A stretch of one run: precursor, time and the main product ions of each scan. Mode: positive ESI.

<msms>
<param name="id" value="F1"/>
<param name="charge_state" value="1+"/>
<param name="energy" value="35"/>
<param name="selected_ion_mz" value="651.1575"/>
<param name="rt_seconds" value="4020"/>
<m_z>271.0838 519.1084 565.1546 433.2449 475.1391 633.3339 632.4066</m_z>
<i>999 663 64 61 43 25 20</i>
</msms>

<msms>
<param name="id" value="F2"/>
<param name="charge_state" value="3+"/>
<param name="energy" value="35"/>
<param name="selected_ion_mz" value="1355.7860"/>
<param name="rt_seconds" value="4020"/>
<m_z>1796.6985 1198.0762 1247.3240 1648.0593 1231.7460 1460.2493 1337.9004 1269.4106 1218.7290 1183.1755 1291.3021 1033.6869 1590.9005 1704.2600 1847.3019 1248.0997 1403.6826 1254.8203 1651.2247 570.5439 1748.1764 1297.2675 1536.8807 1537.7833 974.9575 1750.2214 1498.0216 1967.7203 951.4269 1385.8622 1223.0731 1582.3433 1152.4070 851.3291 1610.6094 1381.7207</m_z>
<i>999 968 499 324 253 243 154 153 116 105 86 73 67 67 66 59 58 50 46 44 43 42 40 37 36 36 35 35 33 33 32 32 31 31 29 29</i>
</msms>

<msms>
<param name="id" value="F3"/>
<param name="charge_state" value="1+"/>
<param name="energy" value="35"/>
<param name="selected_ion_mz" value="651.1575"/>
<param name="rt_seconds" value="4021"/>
<m_z>271.0562 519.1610 520.2155 272.1635 565.2068 403.1965 433.2827 633.2074 633.9711 475.0503 434.1271 566.2239</m_z>
<i>999 600 382 357 49 40 40 34 31 26 26 22</i>
</msms>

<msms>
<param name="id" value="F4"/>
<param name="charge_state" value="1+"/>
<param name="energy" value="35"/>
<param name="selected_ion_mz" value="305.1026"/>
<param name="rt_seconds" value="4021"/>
<m_z>203.0355 287.2325</m_z>
<i>999 21</i>
</msms>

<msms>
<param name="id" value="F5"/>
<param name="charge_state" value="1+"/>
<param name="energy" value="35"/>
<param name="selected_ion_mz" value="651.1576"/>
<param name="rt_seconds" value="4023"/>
<m_z>271.0602 519.2231 565.1862 433.1436 475.2588</m_z>
<i>999 625 59 45 32</i>
</msms>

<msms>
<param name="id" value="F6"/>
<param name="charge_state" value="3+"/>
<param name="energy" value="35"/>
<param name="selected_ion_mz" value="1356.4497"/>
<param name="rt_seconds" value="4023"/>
<m_z>1797.1140 1198.3367 1232.1211 1247.2935 1247.9858 1648.0083 1183.4769 1303.6412 1648.6138 1591.1383 1460.3308 1404.6539 1403.8853 1219.0635 1461.0481 1847.2527 570.5509 1796.3348 1534.2592 1748.2521 1297.2959 1192.5699 1155.0179 1338.2705 1787.9188 1226.0156 1704.7428 1304.3458 1649.3510 1269.8213 1199.4973 1189.8088</m_z>
<i>999 800 219 209 199 160 97 96 95 95 82 79 76 72 71 69 66 59 56 51 50 46 43 42 37 36 34 32 27 26 21 20</i>
</msms>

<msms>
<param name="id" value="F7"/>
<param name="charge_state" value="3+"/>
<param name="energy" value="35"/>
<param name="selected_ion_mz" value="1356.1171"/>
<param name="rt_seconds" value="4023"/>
<m_z>1796.8503 1198.1658 1247.5468 1648.0309 1231.8538 1460.6425 1403.7717 1183.2745 1303.6328 1847.4413 1297.2916 1787.9382 1534.2506 570.4651 1219.3237 1218.7146 1154.7921 1590.9332 1554.7279 1404.5316 1648.7871 1246.9324 1529.9326 1337.9131 1338.6041 1572.6459 1748.1271 1199.0770 970.5555 1192.4242 1189.7432 1341.0825 1591.6187 1186.5549</m_z>
<i>999 648 411 229 213 102 89 80 78 76 68 64 59 59 59 56 55 48 47 43 42 39 37 36 35 31 29 29 28 28 27 23 20 20</i>
</msms>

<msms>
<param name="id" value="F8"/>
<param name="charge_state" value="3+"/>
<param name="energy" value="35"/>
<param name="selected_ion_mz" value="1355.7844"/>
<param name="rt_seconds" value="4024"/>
<m_z>1796.6425 1247.2300 1198.0886 1183.3296 1648.0389 1847.2897 1303.8982 1231.6980 1403.8988 1747.8231 1787.9078 1198.8196 1460.4510 1337.6946 570.5764 1192.2908 1154.8119 1218.7590 1329.1108 1704.4264 1297.2026 1291.1355 1533.8597 1700.8854 1284.0792 1248.8612 1591.1932 1336.6115 1504.7511 1768.4202 1285.8928 1629.8475 1390.8452 1370.5396 1253.7926 1305.4358</m_z>
<i>999 382 369 182 165 99 98 83 71 68 63 63 55 48 44 44 43 42 41 41 39 35 35 34 32 31 31 31 31 29 29 25 25 24 23 22</i>
</msms>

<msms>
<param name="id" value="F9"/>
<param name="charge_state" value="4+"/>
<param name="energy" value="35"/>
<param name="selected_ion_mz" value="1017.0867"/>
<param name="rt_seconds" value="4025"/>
<m_z>970.8068 854.6293 1155.5027 1198.3240 1268.6901 1063.6125 721.5595 1183.3127 855.8838 726.4810 836.5569 1297.2748 969.3004 879.4033 878.5363 736.9995 1198.9840 1054.8569 1555.7633 756.6658 998.5527 1508.3394 1071.2448 845.5388 914.7860 1353.9066 1218.6130 1212.0842 1203.3906 914.1415 1657.5795 806.3990 1189.9216 1247.4167 973.5469 1269.7578</m_z>
<i>999 715 695 449 422 368 274 263 261 255 242 241 239 234 230 217 205 185 184 177 165 161 160 159 159 151 143 136 128 128 120 113 111 111 110 103</i>
</msms>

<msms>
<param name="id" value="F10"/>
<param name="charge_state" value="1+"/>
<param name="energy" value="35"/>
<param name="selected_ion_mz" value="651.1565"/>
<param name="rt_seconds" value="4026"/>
<m_z>271.1668 519.1457 565.1893 433.2555 475.1880</m_z>
<i>999 685 61 57 34</i>
</msms>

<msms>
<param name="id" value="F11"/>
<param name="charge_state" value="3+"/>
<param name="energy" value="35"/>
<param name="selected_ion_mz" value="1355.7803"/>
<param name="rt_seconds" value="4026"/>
<m_z>1796.7706 1198.3005 1247.4137 1231.9250 1648.0441 1303.7920 1460.6565 1403.9611 1847.3459 1534.1467 1183.2954 1591.0828 1297.2756 1218.9446 1154.8225 1404.6625 570.4311 1338.4669 1648.7159 1788.0975 1269.3750 1192.3530 1797.9203 1302.8846 1572.6798 1554.8075 1189.5991 1530.0116 1304.6423 1704.5107 1337.7546 1241.6810 1459.9413 1748.7302 1263.7888 1320.6360</m_z>
<i>999 537 400 214 150 143 136 113 105 93 92 86 72 68 65 47 42 41 36 36 34 34 32 30 29 28 27 27 27 27 25 22 22 20 20 20</i>
</msms>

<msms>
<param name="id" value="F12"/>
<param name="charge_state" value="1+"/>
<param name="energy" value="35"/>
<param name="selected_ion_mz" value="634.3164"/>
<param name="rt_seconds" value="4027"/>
<m_z>505.3201 359.2641 402.2595 209.0851 616.3469 385.1954 559.3954 313.1339 488.4218 487.5059 617.1833 326.3835 251.2428 303.1603 223.1388 615.5797 430.2126</m_z>
<i>999 817 168 115 106 91 91 72 67 29 27 25 25 25 23 23 21</i>
</msms>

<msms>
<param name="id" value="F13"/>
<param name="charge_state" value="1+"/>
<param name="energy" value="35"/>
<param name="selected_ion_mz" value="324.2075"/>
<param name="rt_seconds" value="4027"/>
<m_z>268.1671 212.1729</m_z>
<i>999 31</i>
</msms>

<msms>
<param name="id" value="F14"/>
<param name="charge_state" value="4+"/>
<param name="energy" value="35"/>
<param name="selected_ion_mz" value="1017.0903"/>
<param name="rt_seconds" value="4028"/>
<m_z>1268.5735 1247.2145 878.6595 1063.4269 1155.6555 1121.0021 970.7649 999.1641 739.6517 1120.1405 766.4907 914.0804 726.7188 832.9069 721.3145 855.4630 736.9873 957.3036 837.8998 981.2177 790.4055 1077.1434 967.5574 1441.7865 1126.1166 619.1849 1157.6635 1248.2195 690.5667 307.8481 851.9009 1033.6013 888.4136</m_z>
<i>999 978 693 646 567 343 307 292 242 230 229 229 197 186 175 173 165 163 152 152 141 141 141 141 130 119 119 119 108 108 108 97 97</i>
</msms>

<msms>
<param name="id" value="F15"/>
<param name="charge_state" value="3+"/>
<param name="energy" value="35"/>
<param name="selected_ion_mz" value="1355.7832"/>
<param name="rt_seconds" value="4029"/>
<m_z>1796.7802 1198.1653 1247.4497 1231.8492 1647.9700 1460.5001 1404.0392 1218.8070 1192.3264 1155.0679 1338.1312 1788.1349 1590.9708 1648.5973 1183.4315 1847.3167 1303.8634 1748.1578 1304.4695 1269.5605 1033.7140 1704.6062 1554.7723 1534.0309 1572.9791 1591.7150 1219.4904 1797.9059 1530.0515 1189.7136 1297.0000 1303.2227 570.5355 1536.8649</m_z>
<i>999 579 430 176 172 113 95 84 66 65 64 62 60 52 52 50 50 42 36 36 35 35 33 29 28 28 28 26 26 25 25 25 24 22</i>
</msms>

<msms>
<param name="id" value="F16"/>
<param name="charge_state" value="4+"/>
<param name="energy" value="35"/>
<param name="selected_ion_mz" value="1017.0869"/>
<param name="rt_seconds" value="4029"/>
<m_z>1155.6824 1064.0247 879.2960 971.3330 1156.7302 878.5707 1268.9655 1247.7190 970.6952 765.7898 1269.8344 778.1861 1183.5482 851.9100 1212.8938 999.2734 1120.6936 806.9486 880.1583 850.6946 713.0786 1248.4227 1198.9656 855.3262 833.3088 914.7407 957.4492 1154.9237 1077.6782 787.2189 1065.0138 914.0364 958.0881 687.5121 785.3442 1372.3525</m_z>
<i>999 889 577 545 441 407 390 323 288 273 242 181 169 169 161 157 147 137 136 124 97 92 89 81 76 76 74 74 74 73 67 67 66 64 63 60</i>
</msms>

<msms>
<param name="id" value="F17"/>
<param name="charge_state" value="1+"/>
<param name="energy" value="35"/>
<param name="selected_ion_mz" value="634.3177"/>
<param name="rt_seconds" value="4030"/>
<m_z>505.2469 359.2639 402.2133 209.1641 385.3448 488.3948 559.4550 616.1732 413.2579 313.1774 303.3119 223.0617 274.2283 449.2935</m_z>
<i>999 695 147 110 84 79 72 68 38 24 24 22 21 20</i>
</msms>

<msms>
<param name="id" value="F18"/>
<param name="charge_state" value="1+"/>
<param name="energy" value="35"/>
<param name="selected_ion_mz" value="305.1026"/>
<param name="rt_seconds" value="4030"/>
<m_z>203.0355</m_z>
<i>999</i>
</msms>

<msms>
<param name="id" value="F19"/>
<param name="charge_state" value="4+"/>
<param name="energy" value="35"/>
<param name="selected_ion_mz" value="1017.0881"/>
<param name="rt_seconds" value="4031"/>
<m_z>855.4474 999.4515 1154.6023 1119.9921 1060.9607 914.3702 998.2101 970.6823 1297.1527 1147.0042 1155.6389 837.5836 1268.4587 854.2014 705.3298 707.2910 334.4676 972.5803 511.5794 1191.9670 639.3844 1403.5386 768.4294 844.8047 963.5317 1347.6068 1940.3969 1572.9603 989.3842 830.7480 1197.8961 971.3320 878.8831 1211.1278 1129.8572 1063.4617</m_z>
<i>999 966 759 723 682 631 602 587 568 504 500 497 404 354 340 306 304 291 274 273 257 255 225 225 224 208 208 208 207 197 195 192 192 191 176 176</i>
</msms>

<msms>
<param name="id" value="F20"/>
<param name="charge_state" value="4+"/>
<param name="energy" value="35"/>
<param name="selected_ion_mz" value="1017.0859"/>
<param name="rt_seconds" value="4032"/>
<m_z>854.3221 1001.0641 850.2562 887.7593 998.6088 893.4185 351.4438 836.4596 887.0520 691.4116</m_z>
<i>999 175 140 140 139 122 78 77 77 61</i>
</msms>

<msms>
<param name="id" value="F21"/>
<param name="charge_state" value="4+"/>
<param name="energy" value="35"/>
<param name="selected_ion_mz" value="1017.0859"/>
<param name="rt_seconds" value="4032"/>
<m_z>970.7889 1155.6390 1156.2576 878.5002 1063.4602 879.1042 1064.1809 1269.2356 999.6185 1183.2883 1120.5793 914.2450 1247.8977 1372.9564 1212.7123 787.4218 815.6085 722.2650 822.1359 1126.0955 971.6780 912.8883 957.6355 1046.1655 1158.1184 733.9490 817.7969 998.0452 1303.8773 867.6520 1212.0310 1284.9210 977.6937 1401.7655 967.5332 855.4399</m_z>
<i>999 944 674 544 483 461 376 305 298 290 271 210 179 168 162 146 144 134 115 112 109 107 106 94 94 93 89 89 89 85 80 80 80 80 80 80</i>
</msms>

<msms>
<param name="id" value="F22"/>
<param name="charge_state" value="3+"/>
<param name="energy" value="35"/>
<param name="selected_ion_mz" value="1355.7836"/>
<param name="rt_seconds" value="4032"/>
<m_z>1797.2347 1198.5342 1247.9963 1232.3508 1247.2708 1460.6768 1648.3092 1847.8900 1404.5063 1219.0493 1183.8939 1304.5770 1183.2324 1534.6520 1192.5093 1303.9137 1403.8790 570.5928 1649.1215 1788.4030 1303.2941 1338.1940 1591.8529 1231.7053 1796.2151 1155.5934 1591.0604 1226.2500 1704.8793 1197.8503 1847.2159 1338.9065 1154.6970 1297.2402 1297.8584 1554.7515</m_z>
<i>999 619 235 153 129 118 110 85 69 68 57 51 49 48 46 45 43 42 39 36 34 33 32 32 32 28 28 27 26 25 24 24 24 24 23 23</i>
</msms>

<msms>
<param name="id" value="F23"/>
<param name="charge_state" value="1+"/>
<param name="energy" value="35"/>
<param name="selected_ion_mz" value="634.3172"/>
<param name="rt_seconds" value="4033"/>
<m_z>505.2277 359.2240 402.2175 385.3532 209.0421 559.4368 616.3827 488.3533 274.1662 487.4307 413.3276 303.1365 251.2622 327.2799 437.2401 588.3705</m_z>
<i>999 630 178 116 98 96 94 64 38 33 32 31 26 24 21 20</i>
</msms>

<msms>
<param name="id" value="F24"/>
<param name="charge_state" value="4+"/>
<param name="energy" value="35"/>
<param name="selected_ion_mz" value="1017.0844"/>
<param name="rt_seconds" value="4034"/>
<m_z>998.4187 854.5518 725.1682 836.6637 1264.3373 1002.2104 1102.6198 768.4530 930.1875 1235.4774 308.1340 633.1709 707.5574 950.3816 708.6550 885.9878 941.7101 1004.3030 967.2764 1358.1544 826.4595 855.5780 850.9104</m_z>
<i>999 924 665 469 299 285 235 234 223 214 210 197 185 170 160 160 159 147 135 124 122 113 88</i>
</msms>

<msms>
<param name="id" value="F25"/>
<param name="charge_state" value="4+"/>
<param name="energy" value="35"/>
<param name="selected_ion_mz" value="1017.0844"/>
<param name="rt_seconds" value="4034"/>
<m_z>970.9060 1155.6091 1063.6614 878.7788 1120.0205 1247.9485 879.6721 1146.6154 777.9931 1154.8501 1268.5801 1156.2571 1184.0889 1076.7101 1111.6958 1064.3423 1212.0396 958.1492 1218.8713 1226.0277 1183.0791 1120.7964 914.0687 1033.8259 1684.8328 968.6045 1269.2322 1248.7788 973.3507 1147.6421 699.5337 765.4070 795.0781 1347.7294 721.5241 997.4695</m_z>
<i>999 832 622 603 348 346 286 279 269 258 227 218 208 180 166 135 115 94 94 94 90 83 77 77 68 64 56 55 55 55 55 53 51 51 51 51</i>
</msms>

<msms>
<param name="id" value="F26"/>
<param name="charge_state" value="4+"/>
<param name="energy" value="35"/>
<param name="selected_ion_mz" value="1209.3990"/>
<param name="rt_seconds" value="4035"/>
<m_z>1475.9047 1469.9615 1393.1720 1426.9976 1167.8916 1261.1262 1355.4391 1332.1572 1765.3879 1420.1228 1191.3613 1415.0194 1130.2544 986.5834 1384.0780 1666.0139 1713.5609 1476.7443 1102.9742 1054.4897 1246.0432 1139.4860 1891.1648 999.8905 1317.8718 1062.2235 1123.1045 1419.3097 557.6989 658.2413 1478.4042 1479.9115 1918.4552 1477.4288 1251.5914 645.3639</m_z>
<i>999 368 352 239 219 112 103 98 98 89 82 79 79 79 75 69 66 66 60 59 59 56 53 52 49 46 42 42 42 39 39 39 39 36 36 36</i>
</msms>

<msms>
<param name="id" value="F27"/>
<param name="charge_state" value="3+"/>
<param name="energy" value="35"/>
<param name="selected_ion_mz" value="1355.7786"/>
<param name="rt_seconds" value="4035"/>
<m_z>1796.9706 1198.4923 1247.6444 1797.7365 1232.1250 1648.3323 1404.1901 1303.8075 1460.8080 1248.4906 1847.9161 1649.2145 1219.4224 1591.6187 1184.0529 1155.0077 570.5212 1338.5474 1534.3486 1847.0538 1304.7333 1297.4884 1183.2140 1788.6433 1218.7808 1748.7205 1405.0031 1704.8998 1193.1058 1192.4246 1572.8788 1554.8148 1788.0242 1189.7533 1461.5919 1798.5613</m_z>
<i>999 885 500 488 293 236 141 129 128 125 122 91 89 87 83 75 75 70 60 57 56 56 52 50 47 47 46 42 37 36 35 34 31 30 30 30</i>
</msms>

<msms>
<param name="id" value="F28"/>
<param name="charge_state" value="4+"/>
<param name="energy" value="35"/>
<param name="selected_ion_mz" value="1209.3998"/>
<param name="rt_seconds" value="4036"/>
<m_z>1476.0747 1393.4869 1470.0031 1261.1417 1427.2018 1355.5502 1420.9379 1261.8861 1255.1509 410.2333 1639.2596 1891.6292 1054.6215 1464.3792 1102.9708 1036.7646 959.2319 1756.5079 771.4135 1472.7699 1264.2018 1665.1262 1477.9994 1032.8250 1876.6608 1468.8395 1470.8837 1866.9403 1164.3704 909.8864 1408.2620 1419.7804 1191.6099 1451.2848 1934.7581 1047.2085</m_z>
<i>999 335 283 237 128 121 109 87 82 78 63 53 48 47 43 41 41 40 38 38 37 36 34 31 30 29 29 28 28 28 27 27 25 25 24 24</i>
</msms>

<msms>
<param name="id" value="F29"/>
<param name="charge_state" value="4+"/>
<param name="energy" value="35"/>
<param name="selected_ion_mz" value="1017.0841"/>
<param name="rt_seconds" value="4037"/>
<m_z>1155.9034 970.8394 1198.6545 778.5519 1183.7239 999.4155 1064.2604 1247.8105 847.5067 878.6259 1055.1188 855.4865 843.1115 854.2773 1268.4397 1189.7587 914.7845 815.1731 1297.6079 1063.3076 827.6437 1333.3854 721.9115 768.9332 859.1512 822.0975 1111.2434 1269.0818 1115.6328 845.7560 765.9619 762.6110 1356.6592 943.5016 879.4272 1184.4098</m_z>
<i>999 891 866 800 758 620 568 565 512 492 458 437 399 369 365 341 337 328 327 312 299 284 270 270 270 256 256 256 240 229 226 225 216 214 212 212</i>
</msms>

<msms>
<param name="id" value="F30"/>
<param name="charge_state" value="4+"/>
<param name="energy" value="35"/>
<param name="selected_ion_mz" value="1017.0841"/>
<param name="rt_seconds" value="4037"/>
<m_z>854.5068 998.7023 725.7280 779.8698 599.2329 971.5854 999.3265 836.6730 857.6775 957.5151 944.3043</m_z>
<i>999 978 610 564 455 355 353 330 307 282 258</i>
</msms>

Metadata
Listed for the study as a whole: Petroselinum crispum, blank sample
Instrument: LTQ-FT (Thermo Fisher Scientific)
Run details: tissue: shoot; organism: Petroselinum crispum; treatment: cultivation shelf grown; cultivar: Paramount
Data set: LC-MS analysis of parsley
